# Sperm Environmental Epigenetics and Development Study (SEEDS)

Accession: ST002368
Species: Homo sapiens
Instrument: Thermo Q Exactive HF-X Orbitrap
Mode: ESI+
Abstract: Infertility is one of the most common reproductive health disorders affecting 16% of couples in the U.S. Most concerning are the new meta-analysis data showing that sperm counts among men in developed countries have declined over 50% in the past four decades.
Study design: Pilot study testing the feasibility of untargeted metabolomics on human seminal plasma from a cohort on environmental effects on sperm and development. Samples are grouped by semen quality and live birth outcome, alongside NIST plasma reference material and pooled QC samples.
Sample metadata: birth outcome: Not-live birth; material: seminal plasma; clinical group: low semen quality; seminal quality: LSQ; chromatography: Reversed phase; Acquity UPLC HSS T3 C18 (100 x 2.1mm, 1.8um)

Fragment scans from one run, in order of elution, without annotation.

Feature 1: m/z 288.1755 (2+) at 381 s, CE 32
(279.170 100%)  (288.175 62%)  (270.165 45%)  (279.672 27%)
(223.125 15%)  (270.666 14%)  (256.167 14%)  (96.068 8%)
(256.667 6%)  (230.133 6%)  (214.120 5%)  (124.087 5%)
(200.121 5%)  (207.129 4%)  (241.128 3%)  (109.076 3%)
(130.049 3%)  (247.158 3%)

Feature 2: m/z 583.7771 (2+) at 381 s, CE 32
(86.096 100%)  (668.662 47%)  (668.330 47%)  (187.144 35%)
(668.996 25%)  (147.076 24%)  (110.071 23%)  (215.139 21%)
(197.129 19%)  (129.102 19%)  (84.045 16%)  (130.050 15%)
(84.081 13%)  (101.071 12%)  (136.076 12%)  (142.123 11%)
(669.330 11%)  (706.356 9%)

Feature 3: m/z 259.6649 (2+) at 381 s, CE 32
(85.029 100%)  (251.704 44%)  (201.112 32%)  (461.304 27%)
(84.081 21%)  (391.297 12%)  (112.112 11%)  (58.065 9%)
(86.096 9%)  (203.937 8%)  (183.912 8%)  (71.086 8%)
(218.871 8%)  (416.286 8%)  (227.938 7%)  (60.081 7%)
(76.040 7%)  (99.080 7%)

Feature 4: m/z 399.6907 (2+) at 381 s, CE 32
(70.065 100%)  (110.072 30%)  (229.155 20%)  (244.642 20%)
(244.142 18%)  (72.081 15%)  (213.123 14%)  (390.225 14%)
(71.069 12%)  (84.081 11%)  (293.170 11%)  (292.665 10%)
(389.219 10%)  (391.213 10%)  (129.103 9%)  (156.079 9%)
(114.262 9%)  (214.125 9%)

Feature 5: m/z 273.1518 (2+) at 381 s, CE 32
(255.141 100%)  (264.147 87%)  (110.071 30%)  (255.644 28%)
(264.649 28%)  (258.901 21%)  (156.077 20%)  (232.139 18%)
(241.143 14%)  (213.097 13%)  (199.098 10%)  (242.152 10%)
(167.091 10%)  (202.911 9%)  (256.148 9%)  (315.195 8%)
(246.136 8%)  (265.154 7%)

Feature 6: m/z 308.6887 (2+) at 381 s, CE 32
(300.157 100%)  (291.151 64%)  (110.071 57%)  (299.683 23%)
(277.153 20%)  (268.150 19%)  (308.688 15%)  (284.173 12%)
(156.077 11%)  (84.080 10%)  (221.105 8%)  (81.070 8%)
(266.159 8%)  (262.892 8%)  (129.102 6%)  (290.678 6%)
(235.107 6%)  (69.070 5%)

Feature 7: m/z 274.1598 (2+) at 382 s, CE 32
(242.152 100%)  (265.155 96%)  (256.149 79%)  (233.146 74%)
(265.656 30%)  (264.648 28%)  (110.071 27%)  (242.654 23%)
(233.650 23%)  (256.651 22%)  (193.116 17%)  (284.733 15%)
(119.850 14%)  (255.642 14%)  (224.145 13%)  (103.379 11%)
(200.103 11%)

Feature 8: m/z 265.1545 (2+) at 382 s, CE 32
(120.081 100%)  (116.071 96%)  (117.074 89%)  (118.076 78%)
(121.084 76%)  (122.088 38%)  (242.152 13%)  (70.065 12%)
(233.148 11%)  (256.151 10%)  (255.645 7%)  (71.069 5%)
(110.071 4%)  (242.658 4%)  (256.650 3%)  (233.650 3%)

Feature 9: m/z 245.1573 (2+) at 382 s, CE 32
(86.097 100%)  (120.081 49%)  (70.065 38%)  (113.035 21%)
(217.134 11%)  (154.074 11%)  (236.155 11%)  (98.061 8%)
(132.103 7%)  (183.913 7%)  (218.869 5%)  (214.160 5%)
(217.957 4%)  (164.900 4%)  (220.886 4%)  (199.181 3%)
(158.115 3%)

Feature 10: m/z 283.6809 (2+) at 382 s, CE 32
(274.674 100%)  (274.170 73%)  (301.060 63%)  (110.071 53%)
(60.044 44%)  (265.667 37%)  (283.679 35%)  (81.070 30%)
(275.175 28%)  (479.320 26%)  (268.979 21%)  (84.081 20%)
(251.669 20%)  (286.011 19%)  (99.080 18%)  (70.065 17%)
(265.071 17%)  (156.078 16%)

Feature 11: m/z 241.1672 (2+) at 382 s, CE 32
(223.157 100%)  (188.118 79%)  (214.152 31%)  (84.081 30%)
(232.162 29%)  (201.163 27%)  (223.658 27%)  (174.120 25%)
(166.123 24%)  (391.260 23%)  (55.055 18%)  (202.132 15%)
(165.115 15%)  (167.111 14%)  (188.619 13%)  (192.156 11%)
(152.126 11%)  (145.118 9%)

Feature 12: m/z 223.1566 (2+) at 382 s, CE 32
(225.043 100%)  (214.152 34%)  (207.033 20%)  (188.118 19%)
(174.120 12%)  (84.081 12%)  (227.022 8%)  (214.653 7%)
(165.115 7%)  (391.257 6%)  (223.155 6%)  (161.113 6%)
(93.070 6%)  (209.012 6%)  (55.055 5%)  (192.156 5%)
(167.111 4%)  (335.231 4%)

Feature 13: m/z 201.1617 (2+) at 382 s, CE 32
(192.157 100%)  (139.118 27%)  (171.133 25%)  (192.658 24%)
(173.049 17%)  (152.125 15%)  (166.122 15%)  (159.013 13%)
(86.097 12%)  (178.160 12%)  (84.081 12%)  (201.163 11%)
(93.070 10%)  (291.243 10%)  (338.285 8%)  (171.635 7%)
(145.118 6%)  (139.619 5%)

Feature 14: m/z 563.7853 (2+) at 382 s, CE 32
(110.071 100%)  (563.787 78%)  (213.098 30%)  (86.096 18%)
(201.123 17%)  (914.481 14%)  (84.044 13%)  (886.472 9%)
(129.102 8%)  (526.267 8%)  (815.407 8%)  (159.093 7%)
(231.098 6%)  (203.102 6%)  (84.081 6%)  (516.243 5%)
(555.277 5%)  (915.477 5%)

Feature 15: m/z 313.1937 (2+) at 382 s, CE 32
(299.061 100%)  (87.055 27%)  (274.669 25%)  (281.050 24%)
(217.643 23%)  (91.054 23%)  (226.649 21%)  (242.661 17%)
(511.339 12%)  (99.008 12%)  (447.323 10%)  (149.024 10%)
(265.668 9%)  (283.031 9%)  (235.655 9%)  (233.657 9%)
(251.669 8%)  (227.153 7%)

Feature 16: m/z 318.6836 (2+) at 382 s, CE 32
(309.680 100%)  (110.071 53%)  (84.081 44%)  (300.681 34%)
(310.182 28%)  (291.688 18%)  (284.173 18%)  (156.077 11%)
(266.160 11%)  (301.183 10%)  (129.102 10%)  (299.199 9%)
(81.070 8%)  (426.274 7%)  (253.633 7%)  (300.190 7%)
(147.114 6%)  (130.087 6%)

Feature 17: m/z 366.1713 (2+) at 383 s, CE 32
(110.071 100%)  (84.044 98%)  (136.076 83%)  (393.722 50%)
(72.081 41%)  (247.109 36%)  (321.648 26%)  (301.129 26%)
(354.189 18%)  (195.088 16%)  (167.092 14%)  (205.081 14%)
(384.716 12%)  (394.226 12%)  (56.050 12%)  (354.518 11%)
(102.055 11%)  (348.178 11%)

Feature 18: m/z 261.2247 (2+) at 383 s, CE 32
(252.712 100%)  (261.226 64%)  (84.081 27%)  (393.313 26%)
(112.113 26%)  (253.213 26%)  (86.096 25%)  (58.066 22%)
(120.081 22%)  (215.179 10%)  (224.183 9%)  (464.384 9%)
(129.103 8%)  (243.146 8%)  (201.181 7%)  (233.166 7%)
(252.207 7%)  (303.232 6%)

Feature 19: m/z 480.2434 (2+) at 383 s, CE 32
(110.072 100%)  (72.081 30%)  (86.097 28%)  (136.076 27%)
(301.130 24%)  (186.124 19%)  (84.044 16%)  (438.715 15%)
(201.124 12%)  (438.963 12%)  (166.061 12%)  (284.103 11%)
(84.081 11%)  (111.075 10%)  (209.140 10%)  (87.055 9%)
(228.113 9%)  (129.102 9%)

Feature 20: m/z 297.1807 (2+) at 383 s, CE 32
(299.062 100%)  (281.052 22%)  (283.031 18%)  (226.650 15%)
(87.055 8%)  (235.654 7%)  (81.070 6%)  (300.062 6%)
(265.020 6%)  (479.311 5%)  (84.081 4%)  (227.151 4%)
(99.008 4%)  (258.658 4%)  (217.643 3%)  (266.992 3%)

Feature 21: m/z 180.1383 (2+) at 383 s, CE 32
(84.960 100%)  (84.081 60%)  (171.134 46%)  (105.033 26%)
(139.018 21%)  (121.008 19%)  (103.939 18%)  (157.136 18%)
(147.966 18%)  (116.985 15%)  (88.952 15%)  (149.025 14%)
(102.970 13%)  (134.997 12%)  (134.096 10%)  (296.239 10%)
(120.081 10%)  (163.038 9%)

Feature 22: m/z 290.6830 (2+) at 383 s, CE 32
(125.936 100%)  (218.868 71%)  (114.103 42%)  (228.158 38%)
(74.060 30%)  (281.171 29%)  (237.161 28%)  (126.944 28%)
(88.039 26%)  (281.677 26%)  (256.145 26%)  (237.666 26%)
(188.071 25%)  (464.316 24%)  (220.882 24%)  (265.149 23%)
(211.070 23%)  (250.166 22%)

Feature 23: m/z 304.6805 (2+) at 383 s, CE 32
(84.044 100%)  (146.081 32%)  (296.191 28%)  (399.301 20%)
(592.355 14%)  (100.075 13%)  (102.055 10%)  (417.309 10%)
(241.672 10%)  (259.167 10%)  (445.305 10%)  (255.671 9%)
(287.186 9%)  (278.669 9%)  (481.330 8%)  (84.081 8%)
(218.868 7%)  (415.293 6%)

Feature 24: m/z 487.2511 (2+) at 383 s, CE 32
(86.097 100%)  (84.045 71%)  (201.124 68%)  (110.072 55%)
(101.071 18%)  (129.102 17%)  (186.125 17%)  (88.039 15%)
(72.081 12%)  (84.081 12%)  (760.384 12%)  (141.102 11%)
(229.117 11%)  (132.102 10%)  (197.129 8%)  (202.127 8%)
(158.093 8%)  (183.114 7%)

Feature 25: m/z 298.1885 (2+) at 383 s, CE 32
(227.657 100%)  (87.055 46%)  (481.328 36%)  (218.652 31%)
(241.654 31%)  (210.138 30%)  (219.146 28%)  (228.158 27%)
(99.008 24%)  (213.660 24%)  (236.662 23%)  (250.660 21%)
(417.310 18%)  (232.648 15%)  (259.665 15%)  (436.308 15%)
(240.149 14%)  (435.323 13%)

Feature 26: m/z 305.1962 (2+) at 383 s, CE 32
(84.045 100%)  (296.685 60%)  (146.082 27%)  (296.192 23%)
(399.301 23%)  (287.679 16%)  (241.673 16%)  (84.081 16%)
(592.360 14%)  (278.673 13%)  (255.670 12%)  (417.310 11%)
(100.076 11%)  (445.304 9%)  (102.055 9%)  (264.676 9%)
(287.185 8%)  (481.325 8%)

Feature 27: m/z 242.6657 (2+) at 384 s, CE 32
(116.071 100%)  (72.081 90%)  (239.151 87%)  (183.912 81%)
(385.254 66%)  (70.065 55%)  (256.175 55%)  (86.097 49%)
(197.129 29%)  (227.939 28%)  (110.070 23%)  (201.923 22%)
(228.997 21%)  (55.055 20%)  (127.098 18%)  (196.169 16%)
(104.107 16%)  (225.170 16%)

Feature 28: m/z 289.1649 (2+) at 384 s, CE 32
(227.657 100%)  (264.147 69%)  (255.142 59%)  (463.317 54%)
(218.652 47%)  (417.315 46%)  (87.055 46%)  (88.039 33%)
(241.654 31%)  (210.139 31%)  (236.663 29%)  (213.660 28%)
(418.303 27%)  (99.008 27%)  (219.146 22%)  (98.024 22%)
(228.159 20%)  (262.144 19%)

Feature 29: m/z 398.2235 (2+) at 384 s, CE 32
(70.065 100%)  (243.639 66%)  (389.218 54%)  (213.123 34%)
(292.164 31%)  (195.114 27%)  (181.115 20%)  (110.071 18%)
(201.122 12%)  (84.081 12%)  (86.096 11%)  (244.141 11%)
(116.071 9%)  (486.264 8%)  (129.102 8%)  (390.220 8%)
(126.055 7%)  (84.045 7%)

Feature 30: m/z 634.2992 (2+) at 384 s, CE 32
(612.305 100%)  (110.072 85%)  (612.804 58%)  (212.140 37%)
(201.124 23%)  (984.466 23%)  (240.134 23%)  (885.407 15%)
(113.071 14%)  (129.102 12%)  (838.090 9%)  (603.294 9%)
(616.317 8%)  (130.049 8%)  (838.427 8%)  (603.795 8%)
(243.111 7%)  (559.782 7%)

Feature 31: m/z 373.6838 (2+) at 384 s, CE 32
(364.679 100%)  (110.071 63%)  (373.682 38%)  (341.678 36%)
(365.183 29%)  (230.130 15%)  (332.673 14%)  (156.077 13%)
(355.675 10%)  (342.178 9%)  (116.071 8%)  (545.291 7%)
(83.060 7%)  (350.676 6%)  (129.103 6%)  (258.126 6%)
(308.641 5%)  (227.798 4%)

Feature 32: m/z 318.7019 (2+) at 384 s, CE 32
(110.071 100%)  (318.701 73%)  (84.081 50%)  (309.686 50%)
(300.683 42%)  (156.078 30%)  (309.171 26%)  (220.884 25%)
(284.175 22%)  (300.184 21%)  (310.187 21%)  (81.071 18%)
(266.164 18%)  (322.954 18%)  (267.109 14%)  (202.875 14%)
(291.683 13%)  (218.866 13%)

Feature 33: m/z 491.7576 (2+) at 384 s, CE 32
(447.305 100%)  (491.756 30%)  (110.072 25%)  (86.097 15%)
(84.044 13%)  (429.296 12%)  (448.310 11%)  (201.124 8%)
(482.759 8%)  (317.206 7%)  (84.081 6%)  (70.065 5%)
(446.303 5%)  (95.061 5%)  (101.071 5%)  (129.103 5%)
(483.252 4%)  (136.076 4%)

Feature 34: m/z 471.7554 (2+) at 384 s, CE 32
(203.103 100%)  (712.414 98%)  (231.098 59%)  (74.060 49%)
(140.071 35%)  (471.755 32%)  (713.415 29%)  (462.751 27%)
(84.045 20%)  (168.066 20%)  (185.092 18%)  (625.381 16%)
(102.055 16%)  (101.071 12%)  (463.250 10%)  (841.456 10%)
(694.399 10%)  (106.050 8%)

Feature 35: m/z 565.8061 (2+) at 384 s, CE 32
(110.072 100%)  (543.812 47%)  (129.102 47%)  (120.081 45%)
(84.081 32%)  (156.077 28%)  (544.313 23%)  (158.093 17%)
(559.991 17%)  (84.044 14%)  (86.096 13%)  (186.087 12%)
(560.316 12%)  (559.657 11%)  (131.081 9%)  (631.828 8%)
(698.908 8%)  (141.066 7%)

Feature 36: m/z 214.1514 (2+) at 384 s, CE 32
(84.081 100%)  (183.912 79%)  (157.615 64%)  (164.623 51%)
(139.087 50%)  (191.149 47%)  (178.620 34%)  (205.146 31%)
(201.923 30%)  (192.157 28%)  (204.655 23%)  (369.290 22%)
(179.124 21%)  (191.649 21%)  (158.118 20%)  (55.055 20%)
(123.584 20%)  (142.113 18%)

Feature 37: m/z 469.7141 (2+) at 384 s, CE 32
(86.096 100%)  (110.072 84%)  (87.055 35%)  (462.897 35%)
(227.139 28%)  (216.099 28%)  (463.241 26%)  (101.071 24%)
(136.076 23%)  (622.246 22%)  (88.040 21%)  (84.045 21%)
(129.103 20%)  (105.066 18%)  (84.081 17%)  (201.123 17%)
(344.157 16%)  (187.071 15%)

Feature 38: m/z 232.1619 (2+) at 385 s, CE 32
(85.028 100%)  (183.911 70%)  (188.118 69%)  (173.080 45%)
(223.157 45%)  (192.155 36%)  (174.122 36%)  (214.149 35%)
(84.081 33%)  (201.160 28%)  (217.952 26%)  (218.652 26%)
(187.163 23%)  (93.069 22%)  (55.054 22%)  (58.246 21%)
(108.458 20%)  (306.777 20%)

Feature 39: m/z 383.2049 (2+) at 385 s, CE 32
(110.072 100%)  (84.081 64%)  (156.076 47%)  (84.044 42%)
(374.203 42%)  (129.103 41%)  (361.218 38%)  (112.086 34%)
(373.717 33%)  (86.097 31%)  (72.081 28%)  (374.701 27%)
(70.065 27%)  (112.113 23%)  (144.065 23%)  (365.222 22%)
(102.054 22%)  (53.990 19%)

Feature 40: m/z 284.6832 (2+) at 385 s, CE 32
(60.045 100%)  (463.317 58%)  (481.328 46%)  (188.069 35%)
(275.678 31%)  (436.307 21%)  (252.675 15%)  (464.322 14%)
(418.296 13%)  (266.673 12%)  (482.334 10%)  (257.667 9%)
(276.179 9%)  (445.305 7%)  (243.672 6%)  (138.053 6%)
(334.239 6%)  (437.315 5%)

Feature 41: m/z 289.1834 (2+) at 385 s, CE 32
(227.657 100%)  (417.312 50%)  (463.318 49%)  (87.055 41%)
(218.652 41%)  (241.655 34%)  (213.660 30%)  (210.138 30%)
(88.039 30%)  (236.662 28%)  (219.147 26%)  (418.303 26%)
(99.008 26%)  (228.158 21%)  (232.648 19%)  (70.029 18%)
(98.024 17%)  (250.660 17%)

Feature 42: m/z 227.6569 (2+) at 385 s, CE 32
(218.652 100%)  (227.657 94%)  (139.087 65%)  (204.654 57%)
(213.660 45%)  (178.620 39%)  (84.081 35%)  (219.149 33%)
(164.623 28%)  (170.107 24%)  (184.104 22%)  (157.616 22%)
(351.277 21%)  (210.137 19%)  (183.912 19%)  (203.939 19%)
(205.151 18%)  (151.615 18%)

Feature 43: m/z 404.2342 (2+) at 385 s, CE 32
(395.229 100%)  (395.732 32%)  (404.239 23%)  (156.077 21%)
(386.716 20%)  (129.103 20%)  (110.071 19%)  (88.040 19%)
(84.081 18%)  (386.222 13%)  (213.098 12%)  (377.713 11%)
(547.316 10%)  (87.055 10%)  (455.235 8%)  (86.097 8%)
(209.092 7%)  (70.029 6%)

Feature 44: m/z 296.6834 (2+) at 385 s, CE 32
(299.062 100%)  (296.683 70%)  (241.672 35%)  (264.676 21%)
(281.051 21%)  (84.045 20%)  (255.670 20%)  (287.677 18%)
(278.673 17%)  (283.031 15%)  (84.081 12%)  (242.173 10%)
(273.680 9%)  (226.647 8%)  (130.050 8%)  (200.155 8%)
(102.055 7%)  (56.050 7%)

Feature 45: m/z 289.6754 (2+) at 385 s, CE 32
(227.657 100%)  (463.318 54%)  (417.311 48%)  (87.055 46%)
(218.652 38%)  (88.039 37%)  (236.662 28%)  (219.144 27%)
(241.654 27%)  (98.024 26%)  (228.157 26%)  (210.139 24%)
(213.660 23%)  (99.008 21%)  (418.299 20%)  (232.651 20%)
(250.658 19%)  (70.029 16%)

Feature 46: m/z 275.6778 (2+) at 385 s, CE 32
(60.045 100%)  (463.317 92%)  (418.295 33%)  (275.678 23%)
(464.320 23%)  (252.675 12%)  (266.673 10%)  (257.668 9%)
(334.238 8%)  (419.302 7%)  (243.670 6%)  (445.306 5%)
(503.311 5%)  (417.312 5%)  (84.081 4%)  (221.159 3%)
(230.165 3%)  (244.167 3%)

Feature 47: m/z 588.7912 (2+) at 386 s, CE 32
(126.055 100%)  (973.497 55%)  (84.044 46%)  (567.332 46%)
(974.486 25%)  (186.124 23%)  (110.072 22%)  (760.377 13%)
(204.087 13%)  (129.103 13%)  (214.118 12%)  (84.081 12%)
(86.097 11%)  (101.071 7%)  (532.274 7%)  (136.076 6%)
(201.125 6%)  (494.299 5%)

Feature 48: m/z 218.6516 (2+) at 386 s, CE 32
(205.012 100%)  (210.139 50%)  (129.090 44%)  (218.652 37%)
(170.108 36%)  (187.001 29%)  (84.081 27%)  (196.141 20%)
(204.654 17%)  (139.087 16%)  (201.044 16%)  (173.049 16%)
(206.980 14%)  (93.070 13%)  (190.996 12%)  (156.110 12%)
(201.130 11%)  (191.060 11%)

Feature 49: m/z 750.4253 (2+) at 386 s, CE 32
(110.072 100%)  (129.102 70%)  (741.914 52%)  (741.428 41%)
(138.056 27%)  (739.360 21%)  (147.077 20%)  (130.051 15%)
(197.130 15%)  (214.157 14%)  (156.079 13%)  (196.144 12%)
(136.075 12%)  (742.409 12%)  (126.056 12%)  (746.355 11%)
(888.447 11%)  (242.151 11%)

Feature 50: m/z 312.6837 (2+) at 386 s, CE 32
(299.062 100%)  (303.680 53%)  (274.670 38%)  (226.648 32%)
(87.055 30%)  (217.644 30%)  (281.051 22%)  (304.185 22%)
(91.054 20%)  (235.654 18%)  (511.336 16%)  (242.662 15%)
(110.072 15%)  (99.008 13%)  (251.665 13%)  (84.081 12%)
(209.132 11%)  (294.674 10%)

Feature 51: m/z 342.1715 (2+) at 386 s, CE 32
(201.124 100%)  (156.077 93%)  (86.096 44%)  (110.072 39%)
(455.225 28%)  (183.113 11%)  (229.118 10%)  (141.102 10%)
(269.161 9%)  (88.039 8%)  (202.127 8%)  (156.102 7%)
(340.197 6%)  (159.077 5%)  (456.228 4%)  (184.097 4%)
(157.080 4%)  (324.653 4%)

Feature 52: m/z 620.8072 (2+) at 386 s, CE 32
(620.807 100%)  (110.071 78%)  (213.098 40%)  (1028.519 14%)
(159.092 9%)  (583.294 9%)  (612.293 8%)  (1000.525 8%)
(929.453 7%)  (86.096 6%)  (1029.526 6%)  (216.098 6%)
(130.067 5%)  (630.280 5%)  (195.087 5%)  (188.104 4%)
(1001.534 4%)  (312.170 4%)

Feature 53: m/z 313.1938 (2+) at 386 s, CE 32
(299.062 100%)  (303.680 42%)  (217.644 37%)  (274.670 34%)
(87.055 33%)  (226.648 33%)  (281.052 27%)  (91.054 24%)
(304.180 20%)  (511.335 19%)  (242.663 18%)  (235.655 15%)
(265.664 15%)  (110.072 15%)  (304.684 15%)  (99.007 14%)
(209.129 12%)  (447.317 11%)

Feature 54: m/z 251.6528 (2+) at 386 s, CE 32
(288.203 100%)  (187.108 66%)  (86.096 42%)  (206.979 32%)
(88.040 30%)  (72.081 26%)  (127.086 26%)  (236.992 24%)
(234.135 23%)  (152.071 22%)  (188.969 19%)  (175.119 19%)
(387.270 16%)  (70.065 16%)  (132.103 16%)  (218.980 15%)
(112.087 14%)  (336.165 12%)

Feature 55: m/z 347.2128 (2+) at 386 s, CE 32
(156.077 100%)  (84.081 100%)  (329.203 66%)  (338.207 63%)
(320.690 55%)  (213.098 53%)  (329.698 52%)  (341.194 42%)
(110.071 41%)  (324.165 31%)  (338.708 18%)  (321.192 18%)
(275.199 18%)  (320.195 17%)  (147.117 15%)  (105.070 14%)
(330.193 13%)  (95.086 11%)

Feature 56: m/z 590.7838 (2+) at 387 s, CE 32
(568.789 100%)  (110.072 72%)  (212.140 63%)  (569.292 57%)
(897.444 43%)  (156.077 42%)  (240.135 40%)  (86.097 29%)
(84.045 23%)  (572.332 23%)  (798.383 22%)  (113.071 21%)
(84.081 19%)  (129.102 16%)  (185.167 14%)  (568.341 14%)
(898.448 12%)  (669.330 11%)

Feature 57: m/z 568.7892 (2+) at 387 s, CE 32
(568.787 100%)  (212.140 66%)  (110.071 60%)  (240.134 39%)
(156.077 38%)  (897.444 33%)  (113.071 22%)  (798.375 20%)
(481.329 17%)  (898.447 13%)  (436.307 12%)  (201.123 11%)
(669.330 11%)  (195.113 10%)  (229.118 10%)  (760.388 9%)
(550.349 8%)  (114.055 8%)

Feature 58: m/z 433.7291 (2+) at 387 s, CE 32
(433.729 100%)  (110.072 15%)  (70.065 13%)  (424.726 11%)
(175.119 9%)  (86.097 8%)  (84.044 7%)  (411.716 7%)
(390.228 7%)  (112.087 6%)  (304.161 5%)  (425.227 4%)
(72.081 4%)  (402.713 4%)  (116.071 4%)  (158.093 3%)
(372.217 3%)  (84.081 3%)

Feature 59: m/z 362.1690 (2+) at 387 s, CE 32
(86.096 100%)  (141.066 46%)  (389.145 36%)  (407.156 34%)
(247.107 33%)  (87.055 31%)  (90.055 31%)  (113.071 30%)
(275.103 22%)  (246.122 21%)  (136.075 19%)  (390.135 19%)
(246.626 15%)  (187.073 14%)  (88.040 13%)  (292.131 13%)
(96.044 13%)  (520.240 12%)

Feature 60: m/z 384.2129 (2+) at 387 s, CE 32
(384.213 100%)  (375.208 54%)  (70.065 17%)  (375.709 17%)
(112.087 8%)  (175.119 7%)  (319.162 5%)  (366.204 3%)
(158.093 3%)  (116.071 3%)  (593.308 3%)  (611.314 2%)
(415.193 2%)  (418.260 2%)  (304.161 2%)  (71.049 2%)
(187.111 2%)  (69.070 2%)
